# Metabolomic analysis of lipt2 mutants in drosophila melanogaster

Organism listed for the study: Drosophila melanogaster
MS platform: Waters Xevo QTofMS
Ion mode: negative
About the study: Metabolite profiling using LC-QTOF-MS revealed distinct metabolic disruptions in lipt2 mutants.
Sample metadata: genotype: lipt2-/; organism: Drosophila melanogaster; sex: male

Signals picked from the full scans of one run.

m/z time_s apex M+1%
444.913 407 2.0e0 -
130.948 409 1.3e1 -
102.954 410 8.1e0 -
202.988 411 1.5e1 -
99.010 411 4.1e0 -
199.805 411 2.0e1 -
144.969 411 8.7e0 -
103.041 411 7.1e0 -
118.930 412 2.3e1 -
117.018 412 1.2e1 -
314.980 413 7.1e0 -
291.999 413 3.0e0 -
108.901 413 2.4e1 -
114.018 413 1.5e1 -
110.900 413 1.5e1 -
125.045 413 5.1e0 -
116.971 414 1.2e1 -
60.018 414 9.1e0 -
128.959 415 2.1e1 -
143.977 415 9.0e0 -
74.944 415 5.9e0 -
168.840 415 4.1e0 -
191.089 415 3.0e0 -
114.022 416 2.3e1 -
181.071 416 2.0e1 -
221.002 416 3.0e0 -
88.047 416 2.0e0 -
804.999 417 2.7e1 -
99.046 418 2.5e1 -
200.096 418 1.7e1 -
71.017 418 8.9e0 -
116.004 418 5.1e0 -
202.091 418 1.6e1 -
805.990 418 4.9e0 -
769.040 418 4.1e0 -
134.020 419 1.4e1 -
404.017 420 2.2e1 -
467.979 420 5.1e0 -
479.959 420 3.0e0 -
119.034 421 2.1e1 -
89.024 423 8.6e0 -
336.975 423 6.1e0 -
157.121 423 5.1e0 -
157.993 423 2.3e1 -
142.020 423 1.2e1 -
100.933 423 8.1e0 -
130.952 424 9.1e0 -
238.992 424 7.1e0 -
120.931 424 6.2e0 -
103.031 424 2.0e0 -
87.047 425 2.5e1 -
112.985 425 2.1e1 -
202.987 425 1.7e1 -
202.096 425 9.1e0 -
278.910 425 4.1e0 -
71.009 425 4.1e0 -
116.971 425 2.0e1 -
197.808 426 1.1e1 -
100.931 427 9.9e0 -
254.968 427 9.1e0 -
102.959 427 8.1e0 -
118.929 427 2.6e1 -
85.033 427 3.0e0 -
144.974 428 1.1e1 -
103.042 428 2.0e0 -
108.902 429 1.9e1 -
134.941 429 1.5e1 -
60.020 429 8.1e0 -
338.925 429 4.1e0 -
197.813 430 1.1e1 -
102.955 430 7.5e0 -
100.934 430 6.5e0 -
115.001 431 2.3e1 -
142.021 432 1.3e1 -
147.030 432 1.0e1 -
71.012 432 5.1e0 -
200.940 433 2.2e0 -
103.044 434 4.1e0 -
338.933 434 4.1e0 -
74.940 435 9.1e0 -
143.978 435 6.1e0 -
192.963 435 5.9e0 -
187.086 436 3.2e0 -
108.901 437 2.4e1 -
94.923 437 5.1e0 -
112.986 438 2.2e1 -
92.926 439 1.0e1 -
118.971 439 8.1e0 -
102.959 439 6.1e0 -
170.833 439 5.3e0 -
168.837 439 3.0e0 -
181.067 439 2.1e1 -
202.092 439 1.6e1 -
130.945 439 1.3e1 -
147.066 439 1.0e1 -
190.020 439 5.1e0 -
116.973 440 1.7e1 -
119.036 441 2.2e1 -
96.972 441 4.1e0 -
169.054 441 3.0e0 -
171.064 441 1.9e1 -
170.044 442 2.2e1 -
128.035 442 2.2e1 -
177.018 442 1.1e1 -
60.022 442 9.1e0 -
83.050 442 6.1e0 -
120.937 442 5.1e0 -
112.043 443 8.1e0 -
129.021 443 7.1e0 -
202.976 444 2.3e1 -
388.931 444 1.4e1 -
73.030 444 1.4e1 -
291.040 444 1.0e1 -
101.919 444 8.7e0 -
183.975 444 5.1e0 -
228.970 444 4.1e0 -
280.950 445 2.7e1 -
133.017 445 2.5e1 -
218.943 445 2.4e1 -
550.928 445 8.1e0 -
404.902 445 7.1e0 -
256.899 446 2.4e1 -
351.957 446 3.0e0 -
134.894 446 1.4e1 -
85.032 446 2.0e0 -
256.907 447 2.1e1 -
179.047 447 1.2e1 -
104.951 448 4.1e0 -
131.033 448 4.1e0 -
238.990 448 7.6e0 -
194.098 448 5.2e0 -
228.159 449 7.1e0 -
88.041 450 2.1e1 -
100.937 450 6.1e0 -
260.084 451 1.0e1 -
143.980 451 6.1e0 -
132.947 452 2.8e1 -
121.026 452 3.8e0 -
201.021 452 3.0e0 -
117.016 453 1.8e1 -
202.989 453 1.7e1 -
159.071 453 6.1e0 -
306.986 453 3.0e0 -
171.064 453 1.0e1 -
147.067 453 8.5e0 -
172.835 453 3.0e0 -
188.932 454 1.7e1 -
88.988 454 4.1e0 -
137.890 454 3.0e0 -
191.018 455 4.1e0 -
112.983 455 2.1e1 -
73.029 455 8.1e0 -
159.061 455 7.1e0 -
188.976 455 4.1e0 -
74.942 456 8.1e0 -
83.051 456 6.1e0 -
87.009 457 9.2e0 -
161.083 457 9.1e0 -
130.950 457 9.1e0 -
92.924 457 8.1e0 -
102.959 457 8.1e0 -
134.946 458 1.7e1 -
118.931 458 1.6e1 -
127.039 458 1.6e1 -
195.809 458 1.3e1 -
214.954 458 2.0e0 -
197.811 458 2.5e1 -
110.901 458 2.4e1 -
118.927 458 2.1e1 -
99.045 458 1.0e1 -
120.929 458 5.1e0 -
193.815 458 2.0e0 -
105.015 459 5.1e0 -
202.983 460 1.4e1 -
103.044 460 5.1e0 -
351.991 460 4.1e0 -
102.953 460 9.4e0 -
114.054 460 6.1e0 -
108.902 461 2.4e1 -
142.020 461 1.9e1 -
94.925 461 1.0e1 -
112.898 461 7.1e0 -
130.941 462 1.1e1 -
60.016 462 8.0e0 -
119.032 462 2.2e1 -
130.947 462 1.6e1 -
129.052 462 6.1e0 -
299.006 462 5.6e0 -
379.930 462 2.0e0 -
200.098 465 2.6e1 -
145.012 465 2.0e1 -
181.073 465 2.0e1 -
101.022 465 1.4e1 -
117.017 465 1.4e1 -
113.025 465 1.4e1 -
87.008 465 1.3e1 -
215.031 465 6.1e0 -
133.014 466 1.9e1 -
100.933 466 1.1e1 -
134.945 466 1.0e1 -
120.925 466 7.1e0 -
112.037 466 7.0e0 -
157.993 467 2.7e1 -
160.937 467 2.0e0 -
142.024 467 1.6e1 -
105.022 467 2.0e0 -
171.064 468 9.1e0 -
161.039 468 8.2e0 -
91.008 469 5.1e0 -
195.809 469 2.6e1 -
197.806 469 2.1e1 -
144.972 469 1.0e1 -
112.040 469 9.1e0 -
60.018 469 7.7e0 -
322.965 469 6.1e0 -
220.028 469 6.1e0 -
99.043 469 3.0e0 -
175.060 470 9.1e0 -
105.022 470 2.0e0 -
357.941 471 1.6e1 -
117.018 471 1.1e1 -
162.018 471 9.8e0 -
201.023 472 6.1e0 -
215.102 472 2.2e1 -
98.957 472 1.9e1 -
134.892 472 1.9e1 -
170.890 472 1.7e1 -
161.083 472 9.4e0 -
216.913 472 7.1e0 -
117.055 472 6.1e0 -
110.023 472 6.1e0 -
88.989 472 4.1e0 -
187.022 472 3.0e0 -
157.992 473 1.8e1 -
314.879 473 3.0e0 -
232.886 474 1.9e1 -
191.021 474 1.5e1 -
128.037 474 4.1e0 -
218.129 474 1.0e1 -
100.003 474 9.9e0 -
727.024 474 9.1e0 -
115.037 475 7.1e0 -
200.097 476 1.9e1 -
202.096 476 1.4e1 -
74.942 476 1.1e1 -
161.044 476 1.1e1 -
94.924 476 6.1e0 -
125.042 476 6.1e0 -
114.019 476 5.1e0 -
195.813 476 2.3e1 -
115.003 476 7.1e0 -
171.063 476 6.1e0 -
172.828 476 4.6e0 -
87.047 477 2.9e1 -
155.007 477 3.0e0 -
197.029 479 1.2e1 -
219.045 479 8.1e0 -
60.021 479 7.1e0 -
228.049 479 6.1e0 -
71.018 479 3.0e0 -
157.996 479 2.0e1 -
60.017 479 6.1e0 -
194.945 479 5.1e0 -
238.991 480 8.1e0 -
144.066 481 1.9e1 -
101.060 481 4.1e0 -
113.025 481 5.1e0 -
108.903 482 2.4e1 -
92.930 482 1.2e1 -
89.027 482 1.0e1 -
112.901 482 4.1e0 -
102.956 483 1.0e1 -
102.056 483 3.0e0 -
83.052 483 2.0e0 -
195.811 483 2.4e1 -
110.898 483 2.0e1 -
112.041 483 8.1e0 -
320.997 483 4.1e0 -
116.973 484 1.9e1 -
100.933 484 8.1e0 -
298.035 485 2.3e1 -
101.020 485 4.1e0 -
298.039 486 1.7e1 -
191.016 486 1.4e1 -
89.025 486 1.1e1 -
173.046 486 2.1e1 -
350.055 486 1.3e1 -
137.036 486 3.0e0 -
104.955 488 4.1e0 -
118.933 488 2.0e1 -
144.971 488 1.0e1 -
191.013 488 9.1e0 -
190.046 489 2.9e1 -
87.048 489 2.1e1 -
277.122 489 1.0e1 -
197.024 489 6.1e0 -
101.027 489 6.0e0 -
147.062 489 4.8e0 -
179.052 489 3.0e0 -
120.927 490 8.1e0 -
116.927 490 3.0e0 -
174.950 490 2.0e0 -
220.081 490 2.0e1 -
172.086 490 4.1e0 -
108.900 491 2.0e1 -
115.083 492 3.0e0 -
191.088 495 2.2e1 -
159.063 495 1.4e1 -
587.026 495 2.7e1 -
100.931 495 8.1e0 -
143.569 495 2.0e0 -
85.030 496 2.8e1 -
202.985 496 2.0e1 -
117.019 496 1.1e1 -
73.032 496 4.7e0 -
75.005 496 2.0e0 -
282.129 497 1.5e1 -
184.066 497 1.0e1 -
188.973 497 5.1e0 -
118.927 498 2.2e1 -
102.958 498 8.1e0 -
157.995 499 2.9e1 -
159.067 500 1.3e1 -
118.972 500 7.7e0 -
99.045 500 7.1e0 -
281.133 500 6.1e0 -
128.002 500 6.1e0 -
248.960 500 3.0e0 -
212.977 501 1.8e1 -
288.907 501 4.1e0 -
128.957 502 2.2e1 -
147.028 502 7.1e0 -
201.805 502 4.1e0 -
442.015 502 3.0e0 -
148.069 502 3.0e0 -
119.034 502 2.8e1 -
680.015 502 6.1e0 -
133.015 502 5.4e0 -
161.082 503 1.4e1 -
92.931 503 7.1e0 -
101.025 503 7.1e0 -
60.020 504 8.1e0 -
99.050 504 6.1e0 -
112.986 504 2.6e1 -
200.096 504 1.7e1 -
120.929 504 9.1e0 -
204.036 505 7.1e0 -
142.021 506 2.0e1 -
108.903 507 2.6e1 -
110.898 507 1.6e1 -
197.811 507 1.3e1 -
192.958 507 6.1e0 -
285.984 507 3.0e0 -
188.094 507 3.0e0 -
202.986 508 1.6e1 -
96.963 508 1.4e1 -
104.952 508 6.1e0 -
202.087 509 1.8e1 -
130.946 509 1.0e1 -
187.060 509 5.1e0 -
94.923 509 9.1e0 -
402.992 509 7.1e0 -
147.032 509 4.1e0 -
103.000 509 3.0e0 -
115.040 509 3.0e0 -
170.050 510 1.5e1 -
228.169 510 6.1e0 -
133.015 510 5.4e0 -
103.039 510 3.0e0 -
181.071 511 1.9e1 -
184.064 511 1.1e1 -
341.112 511 4.1e0 -
103.039 511 3.0e0 -
129.016 512 2.3e1 -
97.065 512 2.0e0 -
89.024 513 1.8e1 -
195.815 513 1.1e1 -
85.030 513 7.7e0 -
126.058 514 6.1e0 -
180.852 514 3.0e0 -
240.961 514 8.1e0 -
108.904 515 2.6e1 -
125.055 515 1.7e1 -
101.934 515 2.0e0 -
100.937 516 8.1e0 -
336.976 516 5.1e0 -
207.838 516 2.0e0 -
118.928 517 2.3e1 -
87.045 517 1.7e1 -
195.811 517 8.1e0 -
128.003 517 5.1e0 -
186.153 517 5.1e0 -
87.043 518 1.3e1 -
161.086 518 1.2e1 -
100.934 519 1.0e1 -
114.053 519 5.1e0 -
132.950 520 2.6e1 -
74.940 520 1.3e1 -
69.035 520 1.2e1 -
141.948 521 3.0e0 -
